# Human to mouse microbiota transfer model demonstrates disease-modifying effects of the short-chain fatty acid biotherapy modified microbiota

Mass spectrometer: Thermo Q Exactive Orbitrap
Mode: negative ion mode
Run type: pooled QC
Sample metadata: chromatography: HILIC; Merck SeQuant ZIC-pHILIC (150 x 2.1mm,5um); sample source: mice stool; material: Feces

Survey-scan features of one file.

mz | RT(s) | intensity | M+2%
215.103 | 314 | 3.4e5 | -
235.170 | 314 | 3.4e5 | -
425.250 | 314 | 3.0e5 | -
202.018 | 314 | 2.9e5 | -
409.260 | 314 | 2.9e5 | -
87.009 | 314 | 2.8e5 | -
315.072 | 314 | 2.8e5 | -
229.144 | 315 | 2.7e6 | -
490.361 | 315 | 1.5e6 | -
114.069 | 315 | 9.5e5 | -
315.145 | 315 | 7.4e5 | -
475.371 | 315 | 6.8e5 | -
143.108 | 315 | 3.4e5 | -
143.035 | 315 | 3.1e5 | -
394.197 | 315 | 2.9e5 | -
171.066 | 315 | 2.8e5 | -
244.082 | 316 | 1.3e6 | -
284.126 | 316 | 1.0e6 | -
302.172 | 316 | 7.0e5 | -
277.122 | 316 | 6.3e5 | -
381.191 | 316 | 4.9e5 | -
239.093 | 316 | 3.4e5 | -
393.288 | 316 | 2.8e5 | -
215.129 | 317 | 5.2e5 | -
255.067 | 317 | 4.5e5 | -
320.077 | 317 | 3.8e5 | -
480.309 | 317 | 3.7e5 | -
137.061 | 317 | 3.5e5 | -
318.066 | 317 | 3.4e5 | -
535.363 | 317 | 3.4e5 | -
322.143 | 317 | 2.9e5 | -
307.071 | 318 | 5.2e5 | -
267.100 | 318 | 3.4e5 | -
308.076 | 318 | 3.1e5 | -
269.249 | 318 | 2.8e5 | -
249.042 | 318 | 2.7e5 | -
181.069 | 319 | 4.6e5 | -
224.056 | 319 | 4.1e5 | -
300.109 | 319 | 3.9e5 | -
287.150 | 320 | 1.2e6 | -
279.051 | 320 | 4.1e5 | -
235.118 | 320 | 4.1e5 | -
305.067 | 320 | 3.7e5 | -
563.152 | 320 | 3.7e5 | -
190.054 | 321 | 1.5e6 | -
123.902 | 321 | 9.2e5 | -
210.077 | 321 | 9.0e5 | -
255.052 | 321 | 6.8e5 | -
96.970 | 321 | 4.5e5 | -
305.106 | 321 | 4.0e5 | -
225.161 | 321 | 3.4e5 | -
314.110 | 321 | 2.9e5 | -
159.103 | 321 | 2.8e5 | -
405.049 | 322 | 7.9e5 | -
125.900 | 322 | 7.2e5 | -
265.091 | 322 | 5.4e5 | -
415.187 | 322 | 5.0e5 | -
223.109 | 322 | 3.9e5 | -
297.146 | 322 | 3.4e5 | -
298.093 | 322 | 3.1e5 | -
248.058 | 323 | 3.4e5 | -
319.131 | 323 | 4.5e5 | -
143.071 | 324 | 4.5e5 | -
204.091 | 324 | 3.1e5 | -
315.071 | 324 | 2.8e5 | -
215.049 | 325 | 1.2e6 | -
298.069 | 325 | 5.2e5 | -
221.028 | 325 | 4.2e5 | -
215.093 | 325 | 3.0e5 | -
284.078 | 328 | 3.3e5 | -
349.002 | 328 | 3.2e5 | -
164.035 | 329 | 3.0e5 | -
411.238 | 329 | 2.7e5 | -
267.123 | 330 | 6.2e5 | -
187.097 | 330 | 2.9e5 | -
305.107 | 330 | 2.9e5 | -
279.100 | 331 | 3.0e5 | -
170.082 | 331 | 3.0e5 | -
329.182 | 331 | 2.8e5 | -
287.093 | 332 | 2.8e5 | -
297.146 | 333 | 3.1e5 | -
199.098 | 333 | 2.8e5 | -
364.140 | 333 | 3.6e5 | -
166.055 | 334 | 1.0e6 | -
234.110 | 336 | 4.7e5 | -
362.124 | 336 | 3.7e5 | -
285.146 | 336 | 3.5e5 | -
169.098 | 336 | 3.2e5 | -
284.647 | 337 | 3.9e5 | -
304.118 | 337 | 3.4e5 | -
202.108 | 337 | 2.9e5 | -
309.061 | 337 | 2.8e5 | -
298.131 | 338 | 5.0e5 | -
338.089 | 338 | 3.2e5 | -
361.140 | 339 | 4.8e5 | -
304.615 | 339 | 3.6e5 | -
274.080 | 339 | 2.7e5 | -
379.212 | 340 | 7.0e5 | -
263.140 | 340 | 4.6e5 | -
535.363 | 340 | 2.8e5 | -
261.127 | 341 | 5.3e5 | -
346.231 | 341 | 3.1e5 | -
385.223 | 341 | 3.1e5 | -
229.108 | 341 | 2.9e5 | -
350.172 | 341 | 2.8e5 | -
324.157 | 342 | 3.9e5 | -
341.197 | 342 | 3.1e5 | -
343.151 | 342 | 2.9e5 | -
291.645 | 342 | 4.2e5 | -
298.093 | 342 | 3.4e5 | -
471.241 | 342 | 2.9e5 | -
315.182 | 342 | 2.8e5 | -
250.157 | 343 | 2.7e6 | -
229.156 | 343 | 2.1e6 | -
242.107 | 343 | 1.9e6 | -
203.129 | 343 | 1.1e6 | -
597.145 | 343 | 5.6e5 | -
327.105 | 343 | 4.3e5 | -
304.083 | 343 | 4.1e5 | -
435.176 | 343 | 3.8e5 | -
393.286 | 343 | 3.6e5 | -
392.135 | 343 | 3.1e5 | -
530.279 | 344 | 1.3e6 | -
289.111 | 344 | 1.2e6 | -
257.148 | 344 | 1.1e6 | -
427.233 | 344 | 8.6e5 | -
235.118 | 344 | 7.7e5 | -
196.094 | 344 | 6.8e5 | -
172.111 | 344 | 5.0e5 | -
357.214 | 344 | 4.7e5 | -
465.323 | 344 | 4.1e5 | -
273.134 | 344 | 4.1e5 | -
425.290 | 344 | 3.9e5 | -
185.082 | 344 | 3.4e5 | -
303.073 | 344 | 3.2e5 | -
263.128 | 344 | 3.0e5 | -
257.114 | 344 | 2.9e5 | -
528.264 | 344 | 2.8e5 | -
301.093 | 344 | 2.7e5 | -
305.126 | 345 | 1.5e6 | -
377.197 | 345 | 1.5e6 | -
103.040 | 345 | 1.1e6 | -
273.171 | 345 | 1.1e6 | -
637.309 | 345 | 1.0e6 | -
243.124 | 345 | 9.5e5 | -
383.207 | 345 | 5.3e5 | -
229.119 | 345 | 5.2e5 | -
380.099 | 345 | 4.0e5 | -
283.119 | 345 | 3.1e5 | -
138.020 | 345 | 3.1e5 | -
344.182 | 345 | 3.0e5 | -
349.139 | 346 | 1.2e6 | -
273.098 | 346 | 3.4e5 | -
248.058 | 346 | 3.3e5 | -
332.114 | 346 | 3.2e5 | -
242.609 | 347 | 7.4e5 | -
446.155 | 347 | 4.1e5 | -
441.212 | 347 | 2.7e5 | -
191.057 | 348 | 3.1e5 | -
271.131 | 348 | 2.8e5 | -
116.050 | 348 | 2.7e5 | -
356.183 | 348 | 2.7e5 | -
337.141 | 348 | 2.7e5 | -
344.216 | 349 | 8.6e5 | -
265.036 | 349 | 2.8e5 | -
222.089 | 349 | 2.8e5 | -
295.609 | 354 | 1.4e6 | -
424.277 | 354 | 8.0e5 | -
115.076 | 355 | 1.0e6 | -
540.256 | 355 | 7.9e5 | -
298.141 | 355 | 4.8e5 | -
387.155 | 355 | 4.3e5 | -
261.135 | 355 | 4.3e5 | -
309.146 | 355 | 3.0e5 | -
230.159 | 355 | 2.8e5 | -
345.228 | 356 | 1.5e6 | -
172.111 | 356 | 8.4e5 | -
343.176 | 356 | 4.3e5 | -
258.098 | 356 | 3.7e5 | -
300.109 | 356 | 3.6e5 | -
357.191 | 356 | 3.4e5 | -
182.082 | 356 | 3.3e5 | -
314.124 | 356 | 3.2e5 | -
187.097 | 356 | 3.1e5 | -
301.201 | 356 | 2.8e5 | -
295.130 | 357 | 2.0e6 | -
267.051 | 357 | 1.5e6 | -
359.207 | 357 | 1.2e6 | -
300.193 | 357 | 7.6e5 | -
194.078 | 357 | 7.6e5 | -
401.218 | 357 | 4.5e5 | -
390.167 | 357 | 4.1e5 | -
121.058 | 357 | 3.8e5 | -
87.009 | 357 | 3.7e5 | -
206.082 | 357 | 3.7e5 | -
298.093 | 357 | 3.0e5 | -
393.264 | 357 | 3.0e5 | -
211.081 | 357 | 2.7e5 | -
268.082 | 358 | 7.8e5 | -
315.099 | 358 | 6.7e5 | -
